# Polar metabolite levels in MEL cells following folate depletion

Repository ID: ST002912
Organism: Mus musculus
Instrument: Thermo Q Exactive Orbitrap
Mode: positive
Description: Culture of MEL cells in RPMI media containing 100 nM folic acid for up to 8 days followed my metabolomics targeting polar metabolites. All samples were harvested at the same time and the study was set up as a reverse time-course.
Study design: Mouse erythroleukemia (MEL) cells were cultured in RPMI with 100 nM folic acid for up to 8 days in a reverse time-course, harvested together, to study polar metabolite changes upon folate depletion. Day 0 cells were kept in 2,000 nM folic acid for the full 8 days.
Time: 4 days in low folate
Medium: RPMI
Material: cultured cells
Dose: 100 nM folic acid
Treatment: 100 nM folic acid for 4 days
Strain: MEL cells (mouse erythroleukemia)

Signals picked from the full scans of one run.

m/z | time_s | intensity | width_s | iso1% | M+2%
260.160 | 266 | 9.0e4 | 25 | - | -
243.103 | 266 | 8.8e4 | 29 | - | -
206.066 | 266 | 7.2e4 | 53 | - | -
170.118 | 266 | 6.7e4 | 13 | - | -
129.102 | 266 | 5.8e4 | 43 | - | -
256.227 | 266 | 5.6e4 | 56 | - | -
88.022 | 267 | 1.1e5 | 35 | - | -
220.103 | 267 | 6.9e4 | 20 | - | -
156.138 | 267 | 6.6e4 | 54 | - | -
250.051 | 267 | 5.5e4 | 20 | - | -
90.055 | 268 | 1.2e5 | 44 | - | -
221.115 | 268 | 8.6e4 | 44 | - | -
211.200 | 268 | 7.8e4 | 107 | - | -
184.133 | 268 | 7.5e4 | 48 | - | -
648.462 | 268 | 6.5e4 | 35 | - | -
162.076 | 268 | 6.5e4 | 61 | - | -
744.553 | 268 | 5.8e4 | 7 | - | -
242.100 | 270 | 7.9e5 | 45 | - | -
298.114 | 270 | 5.5e5 | 33 | 14 | -
353.120 | 270 | 3.8e5 | 275 | - | -
369.149 | 270 | 3.1e5 | 41 | - | -
202.107 | 270 | 2.9e5 | 45 | - | -
246.114 | 270 | 1.6e5 | 45 | - | -
291.172 | 270 | 1.3e5 | 39 | 27 | -
267.077 | 270 | 1.1e5 | 38 | - | -
324.091 | 270 | 1.0e5 | 41 | - | -
223.107 | 270 | 9.0e4 | 15 | - | -
316.150 | 270 | 7.8e4 | 51 | - | -
125.107 | 270 | 6.7e4 | 19 | - | -
178.053 | 270 | 5.7e4 | 16 | - | -
118.123 | 270 | 5.5e4 | 12 | - | -
196.083 | 271 | 3.1e5 | 22 | - | -
265.175 | 271 | 2.6e5 | 41 | - | -
218.139 | 271 | 1.8e5 | 26 | - | -
178.072 | 271 | 1.3e5 | 23 | - | -
217.082 | 271 | 1.2e5 | 17 | - | -
550.629 | 271 | 6.5e4 | 105 | - | -
227.183 | 271 | 5.6e4 | 10 | - | -
210.133 | 273 | 3.6e5 | 22 | - | -
246.099 | 273 | 2.7e5 | 41 | - | -
129.104 | 273 | 2.3e5 | 9 | - | -
146.118 | 273 | 1.7e5 | 29 | - | -
117.080 | 273 | 9.5e4 | 7 | - | -
234.982 | 274 | 1.5e5 | 29 | - | -
245.026 | 274 | 1.3e5 | 32 | - | -
291.157 | 274 | 1.2e5 | 38 | - | -
246.170 | 274 | 5.5e4 | 9 | - | -
326.145 | 276 | 9.7e4 | 24 | - | -
336.311 | 277 | 7.7e4 | 45 | - | -
283.190 | 277 | 6.1e4 | 4 | - | -
100.112 | 277 | 5.7e4 | 9 | - | -
361.173 | 279 | 2.1e5 | 20 | - | -
139.067 | 279 | 2.0e5 | 17 | - | -
454.419 | 279 | 6.4e4 | 15 | - | -
814.631 | 280 | 8.1e4 | 26 | - | -
472.436 | 280 | 5.5e4 | 16 | - | -
118.082 | 282 | 2.7e5 | 16 | - | -
336.195 | 282 | 2.6e5 | 14 | 25 | -
116.079 | 282 | 1.3e5 | 14 | - | -
282.102 | 282 | 1.3e5 | 27 | - | -
282.150 | 282 | 8.7e4 | 13 | - | -
362.175 | 282 | 6.7e4 | 9 | - | -
203.183 | 282 | 6.3e4 | 60 | - | -
267.008 | 282 | 2.5e5 | 32 | - | -
289.055 | 283 | 4.1e5 | 19 | - | -
114.066 | 283 | 2.4e5 | 17 | - | -
193.083 | 283 | 2.3e5 | 16 | - | -
117.089 | 283 | 1.7e5 | 13 | - | -
162.998 | 283 | 1.4e5 | 30 | - | -
236.164 | 283 | 7.2e4 | 32 | - | -
266.091 | 283 | 7.0e4 | 4 | - | -
173.128 | 283 | 6.5e4 | 13 | - | -
178.053 | 283 | 5.9e4 | 6 | - | -
472.112 | 283 | 5.7e4 | 16 | - | -
112.095 | 284 | 1.0e5 | 138 | - | -
190.126 | 284 | 8.4e4 | 70 | - | -
257.152 | 284 | 6.3e4 | 5 | - | -
355.216 | 284 | 5.6e4 | 17 | - | -
130.086 | 284 | 5.5e4 | 6 | - | -
282.982 | 285 | 6.8e4 | 26 | - | -
334.113 | 286 | 4.4e5 | 23 | 18 | -
226.082 | 286 | 1.6e5 | 19 | - | -
247.091 | 286 | 1.6e5 | 38 | - | -
346.160 | 286 | 1.3e5 | 26 | - | -
328.173 | 286 | 1.2e5 | 16 | - | -
230.158 | 286 | 1.1e5 | 22 | - | -
814.687 | 286 | 9.7e4 | 20 | - | -
361.208 | 286 | 9.1e4 | 51 | - | -
308.043 | 286 | 8.6e4 | 32 | - | -
342.160 | 286 | 8.6e4 | 12 | - | -
810.598 | 286 | 8.5e4 | 28 | - | -
740.522 | 286 | 6.7e4 | 6 | - | -
461.273 | 286 | 6.6e4 | 20 | - | -
257.222 | 286 | 6.6e4 | 4 | - | -
390.204 | 286 | 6.0e4 | 14 | - | -
209.154 | 286 | 5.9e4 | 14 | - | -
240.071 | 287 | 2.4e5 | 32 | - | -
311.148 | 287 | 1.4e5 | 189 | - | -
98.096 | 287 | 8.8e4 | 166 | - | -
227.139 | 289 | 5.8e5 | 84 | 17 | -
357.249 | 289 | 2.3e5 | 16 | - | -
176.104 | 289 | 2.1e5 | 13 | - | -
166.079 | 289 | 1.6e5 | 9 | - | -
202.035 | 289 | 1.0e5 | 74 | - | -
247.166 | 289 | 9.3e4 | 153 | - | -
155.107 | 289 | 7.5e4 | 52 | - | -
811.668 | 289 | 7.5e4 | 16 | - | -
286.139 | 289 | 6.7e4 | 48 | - | -
718.539 | 289 | 6.7e4 | 10 | - | -
331.197 | 289 | 5.8e4 | 32 | - | -
336.105 | 289 | 5.7e4 | 12 | - | -
339.345 | 290 | 4.0e5 | 185 | - | -
158.090 | 290 | 2.9e5 | 17 | - | -
171.103 | 290 | 2.3e5 | 17 | - | -
227.085 | 290 | 2.0e5 | 36 | - | -
709.515 | 290 | 1.9e5 | 190 | - | -
103.054 | 290 | 1.8e5 | 16 | - | -
647.458 | 290 | 1.7e5 | 216 | - | -
210.050 | 290 | 1.4e5 | 20 | - | -
184.097 | 290 | 1.3e5 | 47 | - | -
680.479 | 290 | 1.3e5 | 14 | - | -
212.164 | 290 | 1.2e5 | 205 | - | -
261.121 | 290 | 7.8e4 | 6 | - | -
316.211 | 290 | 7.5e4 | 4 | - | -
732.588 | 290 | 7.2e4 | 12 | - | -
488.272 | 290 | 7.1e4 | 4 | - | -
806.568 | 290 | 6.7e4 | 7 | - | -
358.222 | 290 | 6.6e4 | 42 | - | -
260.185 | 290 | 6.3e4 | 4 | - | -
404.217 | 290 | 5.7e4 | 4 | - | -
290.059 | 290 | 5.6e4 | 14 | - | -
414.246 | 290 | 5.6e4 | 16 | - | -
400.243 | 290 | 7.3e4 | 10 | - | -
121.084 | 292 | 7.0e5 | 17 | - | -
116.053 | 292 | 1.8e5 | 223 | - | -
391.219 | 292 | 1.3e5 | 19 | - | -
176.051 | 292 | 8.5e4 | 13 | - | -
250.051 | 292 | 7.7e4 | 15 | - | -
180.102 | 292 | 7.3e4 | 9 | - | -
756.552 | 292 | 7.3e4 | 10 | - | -
272.138 | 292 | 6.6e4 | 12 | - | -
150.076 | 292 | 6.4e4 | 7 | - | -
318.300 | 292 | 6.4e4 | 6 | - | -
275.233 | 292 | 6.0e4 | 38 | - | -
111.081 | 293 | 3.4e5 | 16 | - | -
149.060 | 293 | 2.1e5 | 20 | - | -
258.074 | 293 | 1.0e5 | 45 | - | -
410.174 | 293 | 8.9e4 | 16 | - | -
678.506 | 293 | 7.8e4 | 13 | - | -
268.103 | 293 | 7.8e4 | 35 | - | -
774.598 | 293 | 7.1e4 | 16 | - | -
411.178 | 293 | 6.4e4 | 13 | - | -
306.300 | 293 | 6.2e4 | 4 | - | -
267.195 | 293 | 5.9e4 | 12 | - | -
114.111 | 295 | 2.7e5 | 265 | - | -
140.079 | 295 | 2.4e5 | 17 | - | -
220.077 | 295 | 2.0e5 | 20 | - | -
169.084 | 295 | 1.8e5 | 19 | - | -
178.118 | 295 | 1.7e5 | 17 | - | -
420.201 | 295 | 1.6e5 | 13 | 7 | -
245.222 | 295 | 1.2e5 | 77 | - | -
620.436 | 295 | 1.1e5 | 193 | - | -
277.199 | 295 | 1.1e5 | 53 | - | -
91.743 | 295 | 8.1e4 | 28 | - | -
775.639 | 295 | 6.5e4 | 7 | - | -
245.113 | 295 | 5.9e4 | 7 | - | -
128.101 | 296 | 6.9e5 | 14 | - | -
335.192 | 296 | 1.7e5 | 58 | - | -
168.090 | 296 | 1.0e5 | 14 | - | -
198.096 | 296 | 1.0e5 | 16 | - | -
131.049 | 296 | 9.3e4 | 20 | - | -
780.552 | 296 | 9.0e4 | 7 | - | -
114.073 | 296 | 8.8e4 | 16 | - | -
260.160 | 296 | 7.3e4 | 19 | - | -
255.087 | 296 | 7.2e4 | 9 | - | -
550.629 | 296 | 6.4e4 | 17 | - | -
243.103 | 296 | 6.0e4 | 6 | - | -
199.116 | 296 | 6.0e4 | 13 | - | -
125.071 | 297 | 4.1e5 | 23 | - | -
166.094 | 297 | 1.3e5 | 10 | - | -
167.084 | 297 | 9.1e4 | 13 | - | -
125.082 | 299 | 6.6e4 | 33 | - | -
178.072 | 299 | 6.6e4 | 7 | - | -
176.110 | 302 | 2.8e5 | 4 | - | -
171.185 | 303 | 6.9e4 | 12 | - | -
703.574 | 303 | 6.4e4 | 15 | - | -
186.149 | 305 | 1.4e5 | 222 | - | -
290.134 | 305 | 9.6e4 | 59 | - | -
142.086 | 305 | 5.7e4 | 10 | - | -
143.154 | 306 | 5.8e5 | 253 | - | -
276.195 | 306 | 5.0e5 | 249 | - | -
254.125 | 306 | 4.5e5 | 19 | 10 | -
253.117 | 306 | 3.0e5 | 19 | - | -
204.087 | 306 | 2.6e5 | 20 | - | -
270.119 | 306 | 2.2e5 | 16 | - | -
229.199 | 306 | 1.8e5 | 256 | - | -
155.056 | 306 | 1.5e5 | 22 | - | -
189.073 | 306 | 1.2e5 | 10 | - | -
166.097 | 306 | 1.0e5 | 62 | - | -
198.112 | 306 | 9.8e4 | 77 | - | -
